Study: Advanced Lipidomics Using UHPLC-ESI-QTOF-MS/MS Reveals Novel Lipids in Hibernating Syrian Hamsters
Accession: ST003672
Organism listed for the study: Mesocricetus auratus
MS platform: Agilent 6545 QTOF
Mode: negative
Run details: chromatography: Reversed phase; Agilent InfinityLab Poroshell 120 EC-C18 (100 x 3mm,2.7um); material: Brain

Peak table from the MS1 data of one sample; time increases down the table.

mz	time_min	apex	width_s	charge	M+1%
593.0195	10.42	9.8e2	56	-	-
824.6169	10.42	7.5e2	12	1	44
782.6139	10.42	7.2e2	11	-	-
170.8325	10.44	7.1e2	56	-	-
102.9308	10.44	4.7e2	13	-	-
427.0176	10.44	4.6e2	59	-	-
154.9469	10.47	5.3e2	33	-	-
124.9663	10.47	4.5e2	35	-	-
796.5855	10.49	1.0e3	15	1	59
1006.0084	10.49	6.0e2	61	-	-
792.5492	10.51	1.2e3	15	1	57
119.9237	10.51	1.2e3	94	-	-
765.5284	10.51	7.7e2	11	-	-
551.0108	10.51	6.1e2	17	-	-
168.8356	10.51	5.9e2	31	-	-
843.5438	10.51	4.5e2	7	-	-
149.9787	10.53	1.1e3	62	-	-
695.5455	10.53	7.5e2	41	-	-
160.9340	10.53	4.3e2	41	-	-
962.6198	10.54	1.3e3	12	1	57
865.5796	10.54	6.6e2	11	-	-
815.5647	10.54	6.6e2	11	-	-
345.0147	10.54	5.4e2	88	-	-
988.6358	10.56	7.1e2	10	-	-
1044.6217	10.56	4.3e2	8	-	-
800.6239	10.59	9.3e2	11	1	65
429.0134	10.61	7.1e2	44	-	-
409.4044	10.63	1.7e3	31	-	-
637.5599	10.63	1.0e3	13	-	-
116.9721	10.63	6.7e2	57	-	-
989.6378	10.63	5.2e2	10	-	-
441.0323	10.63	4.3e2	36	-	-
639.5310	10.65	6.2e2	19	1	54
802.5944	10.65	5.9e2	16	1	81
387.0255	10.66	1.7e3	99	-	-
982.9939	10.66	1.7e3	473	-	-
511.0165	10.66	1.2e3	59	-	-
147.0039	10.66	1.0e3	87	-	-
228.9378	10.66	7.1e2	43	-	-
183.0044	10.66	6.4e2	105	-	-
